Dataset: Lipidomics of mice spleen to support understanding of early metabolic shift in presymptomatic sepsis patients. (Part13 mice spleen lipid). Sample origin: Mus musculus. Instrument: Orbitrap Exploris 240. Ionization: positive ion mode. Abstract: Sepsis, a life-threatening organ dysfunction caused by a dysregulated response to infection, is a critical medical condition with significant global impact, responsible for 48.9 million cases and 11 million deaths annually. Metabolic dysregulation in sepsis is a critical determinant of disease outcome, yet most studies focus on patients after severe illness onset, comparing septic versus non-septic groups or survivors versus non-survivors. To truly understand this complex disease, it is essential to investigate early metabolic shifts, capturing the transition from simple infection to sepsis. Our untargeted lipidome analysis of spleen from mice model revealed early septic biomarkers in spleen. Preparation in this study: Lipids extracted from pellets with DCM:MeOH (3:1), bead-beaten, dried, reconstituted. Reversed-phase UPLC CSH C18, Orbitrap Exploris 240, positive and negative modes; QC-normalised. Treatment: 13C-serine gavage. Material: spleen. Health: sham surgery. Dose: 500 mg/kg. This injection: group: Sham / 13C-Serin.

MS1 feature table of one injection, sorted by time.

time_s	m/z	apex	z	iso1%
54	552.353	2.5e5	-	-
54	597.374	2.2e5	-	-
54	544.387	2.2e5	2	41
54	660.489	2.5e6	1	37
54	265.079	5.4e5	1	17
55	616.463	2.7e6	1	33
55	500.361	4.0e5	2	48
55	381.254	2.3e5	-	-
56	350.173	7.0e5	1	16
56	478.348	4.8e5	2	51
56	558.384	2.7e5	2	53
56	938.662	2.5e5	1	47
56	384.192	4.7e5	1	22
56	310.235	4.0e5	-	-
56	536.372	3.5e5	2	47
56	894.636	3.3e5	1	48
57	850.610	6.0e5	1	45
57	456.335	5.4e5	2	40
57	434.322	5.3e5	2	50
57	514.358	4.0e5	2	55
58	492.345	5.1e5	2	62
58	328.357	3.6e5	1	18
58	292.166	2.2e5	-	-
58	440.358	2.6e6	1	28
58	806.584	1.1e6	1	45
58	412.309	3.4e5	2	38
58	244.227	3.4e5	-	-
58	966.657	2.5e5	1	61
59	762.557	1.7e6	1	39
59	503.114	1.0e6	1	30
59	470.332	6.8e5	2	52
59	922.631	4.6e5	1	52
59	457.252	3.6e5	-	-
59	565.036	3.2e5	1	35
60	718.531	2.5e6	1	38
60	396.332	2.1e6	1	22
60	878.604	9.6e5	1	52
60	448.319	7.4e5	2	58
60	372.311	7.1e5	1	22
60	379.305	6.7e5	1	20
60	452.395	2.3e5	-	-
60	834.578	1.9e6	1	44
60	442.295	1.1e6	1	29
60	494.324	9.8e5	1	29
60	369.206	4.9e5	1	29
60	305.168	4.1e5	-	-
60	426.306	3.2e5	2	45
60	468.308	2.1e5	-	-
61	335.279	1.4e6	-	-
61	425.775	6.6e5	2	58
61	352.306	6.4e5	-	-
61	633.351	5.4e5	1	31
61	285.161	4.2e5	-	-
61	229.099	3.6e5	-	-
61	408.368	3.2e5	1	24
61	351.243	2.3e5	-	-
62	850.543	1.5e6	1	51
62	430.404	4.5e5	-	-
62	596.335	2.5e5	-	-
62	781.982	8.0e5	2	87
62	521.657	5.3e5	3	92
62	277.216	4.5e5	-	-
62	416.337	4.5e5	1	26
62	485.356	3.1e5	2	46
62	566.322	2.9e5	-	-
62	356.288	2.6e5	-	-
63	398.326	3.7e5	-	-
63	418.353	3.3e5	-	-
63	441.330	3.2e5	2	65
63	432.420	2.6e5	-	-
64	463.343	3.9e5	2	53
64	864.625	3.5e5	1	48
64	504.576	3.4e5	2	89
64	1008.648	3.4e5	-	-
64	228.269	2.9e5	-	-
64	908.652	2.3e5	1	40
64	301.058	2.3e6	1	13
64	227.022	1.1e6	-	-
64	248.059	9.7e5	-	-
64	448.185	7.3e5	1	31
64	207.032	7.2e5	-	-
64	283.047	7.1e5	-	-
64	226.042	5.9e5	-	-
64	672.434	5.6e5	3	110
64	406.138	5.1e5	1	39
64	420.154	5.0e5	1	28
64	341.109	5.0e5	-	-
64	283.031	4.7e5	-	-
64	322.078	4.5e5	-	-
64	393.106	4.1e5	-	-
64	250.038	4.0e5	-	-
64	504.827	3.7e5	2	45
64	549.045	3.6e5	-	-
64	478.177	2.5e5	-	-
65	554.288	2.2e6	1	34
65	202.078	2.0e6	1	10
65	443.236	1.2e6	1	29
65	572.335	1.1e6	1	39
65	282.050	1.1e6	-	-
65	570.357	1.0e6	1	47
65	820.599	4.8e5	1	52
65	203.086	4.7e5	-	-
65	227.040	3.9e5	-	-
65	229.001	2.9e5	-	-
65	306.181	2.6e5	-	-
66	233.190	6.2e5	1	22
66	547.269	4.2e5	1	49
66	1008.145	2.3e5	1	65
66	620.358	1.8e6	1	41
66	564.296	1.4e6	1	44
66	776.573	7.0e5	1	47
66	442.352	4.0e5	-	-
66	336.283	2.8e5	-	-
67	732.547	8.4e5	1	43
67	303.232	3.9e5	-	-
67	592.327	3.8e5	1	43
67	438.081	2.9e5	-	-
67	332.331	2.7e5	-	-
68	424.342	1.9e6	1	29
68	688.521	1.2e6	1	33
68	335.133	6.8e5	1	27
68	478.293	5.5e5	-	-
68	528.309	5.4e5	1	29
68	397.054	4.1e5	1	27
68	384.347	3.8e5	-	-
68	373.295	2.1e5	-	-
68	291.253	8.5e5	1	18
68	393.321	7.0e5	1	20
69	482.369	2.7e6	1	26
69	644.495	1.1e6	1	34
69	422.384	3.4e5	1	23
69	394.352	2.8e5	1	22
70	349.295	2.0e6	1	21
70	366.321	1.1e6	1	22
70	482.324	3.4e5	1	23
70	438.343	1.3e6	1	27
70	600.468	1.1e6	1	34
70	355.284	9.5e5	-	-
70	418.353	4.8e5	1	26
70	395.277	4.4e5	1	25
71	546.356	1.2e6	1	31
72	305.269	8.7e5	1	18
72	556.304	4.6e5	1	30
72	350.327	2.2e5	-	-
72	378.358	2.1e5	1	25
72	556.442	1.3e6	1	31
72	394.316	3.5e5	-	-
72	377.290	3.5e5	-	-
72	366.337	3.1e5	1	22
73	386.399	3.0e5	-	-
73	606.379	2.6e5	1	41
74	512.416	1.3e6	1	29
74	790.589	2.5e5	1	42
74	282.279	2.3e6	1	21
74	300.290	1.5e6	1	24
74	415.073	5.0e5	1	33
74	450.358	3.5e5	1	37
75	776.573	4.3e5	-	-
75	616.050	4.2e5	-	-
75	261.221	2.5e5	-	-
75	468.390	1.2e6	1	30
75	746.563	3.5e5	1	48
75	359.125	2.2e5	1	22
76	732.547	5.7e5	1	43
76	215.083	3.0e5	-	-
76	386.282	2.8e5	1	18
76	616.719	2.6e5	-	-
76	271.146	2.2e5	-	-
77	341.248	5.7e5	1	26
77	616.385	4.7e5	-	-
77	702.536	3.5e5	1	43
77	923.571	3.3e5	2	106
77	381.240	2.7e5	1	26
77	424.363	9.5e5	1	26
77	688.521	8.7e5	1	41
77	284.331	8.3e5	1	21
77	475.297	4.0e5	1	41
77	492.324	3.8e5	1	32
78	572.371	1.4e6	1	34
78	548.386	6.4e5	1	32
78	330.337	6.2e5	1	23
78	658.510	4.7e5	1	37
78	370.295	2.8e5	-	-
79	644.495	1.4e6	1	36
79	363.311	6.9e5	1	22
79	293.247	4.2e5	1	29
79	298.347	2.7e5	-	-
80	614.484	5.6e5	1	34
80	524.362	2.7e5	-	-
80	524.334	2.5e5	1	37
81	600.468	2.1e6	1	32
81	518.321	6.4e5	1	24
81	580.292	2.9e5	1	27
81	431.104	2.5e5	-	-
81	302.305	5.8e5	1	28
81	570.458	5.7e5	1	46
82	357.240	1.6e6	1	26
82	285.221	8.2e5	1	20
82	530.324	7.3e5	1	36
82	380.316	5.7e5	1	27
